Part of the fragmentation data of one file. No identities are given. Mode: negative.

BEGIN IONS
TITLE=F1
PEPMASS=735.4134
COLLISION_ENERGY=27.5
59.014 3
60.993 7
78.959 6
116.928 7
117.035 13
119.050 4
121.030 4
145.030 86
153.093 8
255.233 2
521.290 8
613.391 12
675.391 100
676.394 7
END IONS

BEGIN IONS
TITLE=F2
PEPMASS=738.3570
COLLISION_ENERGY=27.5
59.014 3
61.988 100
71.014 2
89.024 1
101.024 1
277.218 2
278.221 2
398.139 1
399.141 2
END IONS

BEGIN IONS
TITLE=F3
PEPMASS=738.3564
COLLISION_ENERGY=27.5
59.014 3
61.988 100
71.014 2
89.024 2
101.024 1
277.218 2
278.221 3
279.226 1
397.136 1
398.139 2
399.143 2
END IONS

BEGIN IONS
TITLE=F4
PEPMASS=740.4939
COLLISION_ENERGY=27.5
59.014 2
61.988 100
83.050 2
678.502 1
679.504 4
680.507 6
740.495 3
END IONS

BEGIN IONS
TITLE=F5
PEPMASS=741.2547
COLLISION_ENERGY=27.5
61.988 100
691.261 1
741.252 1
END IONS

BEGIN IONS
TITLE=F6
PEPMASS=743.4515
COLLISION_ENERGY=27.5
59.014 2
78.959 67
96.970 5
150.980 2
152.996 100
171.006 3
277.218 2
311.170 2
431.221 36
432.225 3
END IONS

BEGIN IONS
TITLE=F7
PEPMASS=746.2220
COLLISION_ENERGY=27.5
61.988 100
404.105 6
END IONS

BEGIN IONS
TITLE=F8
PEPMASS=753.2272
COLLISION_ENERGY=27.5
99.926 12
116.928 100
117.929 2
END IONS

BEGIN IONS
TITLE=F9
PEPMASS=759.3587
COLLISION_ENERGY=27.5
71.014 1
78.959 53
96.969 8
150.980 9
152.996 100
171.006 5
281.249 61
297.039 1
315.052 1
435.250 1
477.101 4
579.296 7
759.357 52
END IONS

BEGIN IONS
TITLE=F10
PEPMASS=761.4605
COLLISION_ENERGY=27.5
66.959 2
82.954 100
END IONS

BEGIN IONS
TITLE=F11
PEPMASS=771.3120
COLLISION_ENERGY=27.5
99.926 7
116.929 100
116.972 2
117.929 2
END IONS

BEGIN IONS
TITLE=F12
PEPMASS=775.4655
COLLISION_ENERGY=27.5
78.959 15
79.957 2
96.960 100
96.969 24
775.475 1
END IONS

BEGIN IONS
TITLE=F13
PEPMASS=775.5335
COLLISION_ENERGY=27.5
61.988 100
END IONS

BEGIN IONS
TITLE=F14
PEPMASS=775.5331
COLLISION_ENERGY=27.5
61.988 100
END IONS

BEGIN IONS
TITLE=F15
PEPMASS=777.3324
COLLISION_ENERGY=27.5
73.030 1
99.926 11
116.929 100
117.019 2
117.929 2
END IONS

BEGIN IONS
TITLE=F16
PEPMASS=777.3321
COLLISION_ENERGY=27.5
99.926 10
116.929 100
117.929 2
END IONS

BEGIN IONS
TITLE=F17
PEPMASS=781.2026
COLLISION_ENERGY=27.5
78.959 43
96.970 100
439.086 26
440.089 1
END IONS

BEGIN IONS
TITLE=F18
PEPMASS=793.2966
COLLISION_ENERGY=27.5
99.926 7
116.929 100
116.972 3
117.929 2
END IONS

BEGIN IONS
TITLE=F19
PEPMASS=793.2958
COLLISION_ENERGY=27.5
99.926 7
116.929 100
116.972 5
117.019 1
117.929 2
END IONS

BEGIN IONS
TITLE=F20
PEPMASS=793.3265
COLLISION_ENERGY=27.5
99.926 8
116.929 100
117.929 2
END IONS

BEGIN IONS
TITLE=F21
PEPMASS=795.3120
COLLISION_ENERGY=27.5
99.926 7
116.929 100
117.019 1
117.929 3
END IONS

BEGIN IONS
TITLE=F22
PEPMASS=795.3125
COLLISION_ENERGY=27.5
73.030 1
99.926 8
116.929 100
116.972 2
117.019 1
117.929 2
END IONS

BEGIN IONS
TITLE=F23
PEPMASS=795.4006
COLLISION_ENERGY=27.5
59.014 100
71.014 5
89.024 3
90.933 1
97.931 3
101.024 3
114.934 49
141.017 35
255.233 9
337.236 3
397.135 10
419.118 1
437.126 4
675.352 8
END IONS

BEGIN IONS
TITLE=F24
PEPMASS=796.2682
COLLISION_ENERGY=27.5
59.014 3
61.988 100
71.014 1
END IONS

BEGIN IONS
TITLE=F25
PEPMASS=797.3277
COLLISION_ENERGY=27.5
99.926 7
116.929 100
116.972 1
117.019 1
117.929 2
END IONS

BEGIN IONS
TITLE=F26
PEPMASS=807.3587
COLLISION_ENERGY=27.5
421.164 100
422.168 4
END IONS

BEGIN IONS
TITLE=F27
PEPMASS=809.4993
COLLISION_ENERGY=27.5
62.513 69
62.783 71
65.878 72
74.461 70
183.040 100
195.746 91
324.765 89
679.796 89
END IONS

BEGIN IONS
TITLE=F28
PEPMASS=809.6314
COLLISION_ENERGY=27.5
453.338 100
454.341 8
END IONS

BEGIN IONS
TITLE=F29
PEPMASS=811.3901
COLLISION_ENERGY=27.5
423.180 100
424.183 5
END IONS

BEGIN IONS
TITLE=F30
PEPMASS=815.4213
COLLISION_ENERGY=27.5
88.040 1
208.109 2
226.120 2
425.195 100
426.199 4
771.389 3
815.420 3
END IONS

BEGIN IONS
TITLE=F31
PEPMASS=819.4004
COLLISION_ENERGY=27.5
59.014 100
71.014 3
89.024 2
101.024 3
141.017 38
153.019 2
279.233 8
361.236 4
397.135 8
401.160 2
415.148 2
419.118 3
437.128 4
699.354 6
END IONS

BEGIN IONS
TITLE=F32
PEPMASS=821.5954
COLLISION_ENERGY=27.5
469.332 100
470.336 5
END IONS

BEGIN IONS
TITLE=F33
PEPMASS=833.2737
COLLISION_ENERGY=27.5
59.014 3
71.014 2
89.024 2
121.029 2
134.037 54
137.024 9
139.040 3
149.061 19
178.027 38
193.051 100
194.055 1
293.088 3
355.104 16
401.182 2
END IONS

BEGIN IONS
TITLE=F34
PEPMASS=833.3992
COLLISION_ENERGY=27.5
163.004 10
190.999 9
279.030 32
295.025 4
305.046 6
307.025 39
321.041 8
322.048 24
323.020 17
325.036 6
351.015 12
366.038 30
381.062 100
382.064 4
END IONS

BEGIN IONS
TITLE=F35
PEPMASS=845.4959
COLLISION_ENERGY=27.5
78.959 52
96.970 7
150.980 1
152.996 100
171.006 3
255.233 1
409.236 21
435.252 19
END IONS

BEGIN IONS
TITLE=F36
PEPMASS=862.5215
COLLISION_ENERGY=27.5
78.959 61
96.970 6
140.012 3
150.980 2
152.996 100
171.006 3
196.038 4
255.233 44
256.236 1
409.236 38
410.239 2
452.279 22
453.282 1
END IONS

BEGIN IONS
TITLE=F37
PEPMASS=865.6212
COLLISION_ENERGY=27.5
453.337 5
513.359 100
514.363 10
END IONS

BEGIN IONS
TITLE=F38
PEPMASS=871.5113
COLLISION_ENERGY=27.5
78.959 50
96.970 7
150.980 2
152.996 100
171.006 4
281.250 1
435.252 28
END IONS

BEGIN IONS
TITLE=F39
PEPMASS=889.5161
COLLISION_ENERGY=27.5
253.217 100
254.220 3
889.516 4
END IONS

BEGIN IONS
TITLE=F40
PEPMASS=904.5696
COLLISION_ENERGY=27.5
78.959 56
96.970 6
150.980 2
152.996 100
171.006 3
255.233 3
409.236 37
410.240 1
END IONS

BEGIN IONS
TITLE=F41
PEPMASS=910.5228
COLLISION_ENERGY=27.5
78.959 46
96.970 7
150.980 2
152.996 100
171.006 4
279.233 44
280.238 2
433.236 28
434.240 1
476.279 16
END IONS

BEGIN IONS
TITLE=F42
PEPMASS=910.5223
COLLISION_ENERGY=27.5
78.959 54
96.970 5
140.012 2
150.980 2
152.996 100
171.007 4
196.038 4
279.233 36
280.237 1
433.236 30
434.241 1
476.279 20
END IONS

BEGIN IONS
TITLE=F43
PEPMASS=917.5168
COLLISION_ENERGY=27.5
78.959 9
152.996 16
171.006 1
227.033 2
245.044 1
255.233 100
256.236 3
433.235 1
483.273 47
484.276 2
END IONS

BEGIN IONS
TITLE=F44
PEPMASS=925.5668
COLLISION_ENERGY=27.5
78.959 58
96.970 6
150.980 2
152.996 100
171.006 2
255.233 3
409.236 37
410.240 1
END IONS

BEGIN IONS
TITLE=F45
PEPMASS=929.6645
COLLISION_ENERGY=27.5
116.928 11
152.997 3
206.930 3
453.339 100
454.339 7
929.665 100
END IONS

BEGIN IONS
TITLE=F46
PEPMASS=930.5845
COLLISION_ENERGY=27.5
78.959 61
96.970 5
150.980 2
152.996 100
171.006 2
255.233 3
409.236 41
410.240 1
END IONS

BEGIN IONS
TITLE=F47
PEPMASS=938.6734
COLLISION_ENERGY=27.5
453.338 100
454.341 4
END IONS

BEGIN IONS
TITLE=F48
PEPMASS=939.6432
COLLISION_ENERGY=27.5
83.050 1
225.161 1
451.330 1
903.666 3
939.643 100
END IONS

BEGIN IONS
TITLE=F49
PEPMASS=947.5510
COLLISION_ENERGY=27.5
78.959 46
96.970 6
150.980 2
152.996 100
171.007 4
279.234 1
433.237 26
434.239 1
END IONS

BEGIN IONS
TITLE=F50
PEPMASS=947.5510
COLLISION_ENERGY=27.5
78.959 60
96.970 5
150.980 2
152.996 100
171.007 2
279.233 2
433.236 39
434.241 2
END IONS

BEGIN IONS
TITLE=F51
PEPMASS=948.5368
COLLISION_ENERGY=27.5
78.959 51
96.970 7
116.928 1
150.980 2
152.996 100
171.006 3
431.221 29
432.225 2
END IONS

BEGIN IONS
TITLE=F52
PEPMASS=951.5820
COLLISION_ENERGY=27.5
78.959 44
96.970 6
150.980 2
152.996 100
171.007 4
281.249 1
435.252 25
END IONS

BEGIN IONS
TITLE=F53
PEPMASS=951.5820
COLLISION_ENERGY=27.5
78.959 45
96.970 6
150.980 2
152.996 100
171.006 3
281.249 1
435.252 30
436.255 1
END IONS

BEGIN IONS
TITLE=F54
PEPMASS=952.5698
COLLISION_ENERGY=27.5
78.959 48
96.970 6
150.980 2
152.996 100
171.006 4
279.233 1
433.237 27
END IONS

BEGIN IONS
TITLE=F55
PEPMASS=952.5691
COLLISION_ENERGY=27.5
78.959 57
96.970 6
150.980 2
152.996 100
171.006 3
279.233 2
433.236 37
END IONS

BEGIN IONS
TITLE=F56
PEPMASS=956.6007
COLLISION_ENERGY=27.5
78.959 48
96.970 7
150.980 2
152.996 100
171.006 4
281.249 1
435.252 29
436.255 1
END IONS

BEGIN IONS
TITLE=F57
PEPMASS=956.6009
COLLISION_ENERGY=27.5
78.959 51
96.970 7
150.980 2
152.996 100
171.007 3
281.248 1
435.252 32
436.255 1
END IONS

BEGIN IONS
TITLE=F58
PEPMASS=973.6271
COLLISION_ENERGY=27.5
78.959 4
140.012 2
196.038 1
214.049 2
281.249 100
282.252 3
478.294 34
END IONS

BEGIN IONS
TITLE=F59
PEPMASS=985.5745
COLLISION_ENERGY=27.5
71.014 3
89.024 3
101.024 4
113.024 2
153.129 5
181.123 3
247.207 5
273.186 3
277.217 9
291.197 29
309.207 100
310.211 3
397.136 12
415.146 4
END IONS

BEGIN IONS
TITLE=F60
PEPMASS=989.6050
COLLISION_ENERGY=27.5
71.014 3
89.024 3
153.128 4
181.123 9
183.012 20
213.150 4
269.212 5
279.233 12
293.213 9
311.169 65
311.223 100
312.174 4
397.135 13
415.146 5
END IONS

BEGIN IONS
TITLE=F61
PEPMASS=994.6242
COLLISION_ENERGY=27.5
78.959 16
122.001 1
140.012 5
152.996 2
196.038 9
214.049 1
281.249 100
282.252 4
478.294 55
479.296 2
END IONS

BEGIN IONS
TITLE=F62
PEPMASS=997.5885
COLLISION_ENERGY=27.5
78.959 6
152.996 13
171.006 1
227.033 2
245.043 1
255.233 100
256.236 3
483.273 53
484.274 2
END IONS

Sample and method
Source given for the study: Manihot esculenta
Mass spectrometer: Q Exactive
Study: Reference metabolome of Manihot esculenta, several tissues, redundant spectra removed
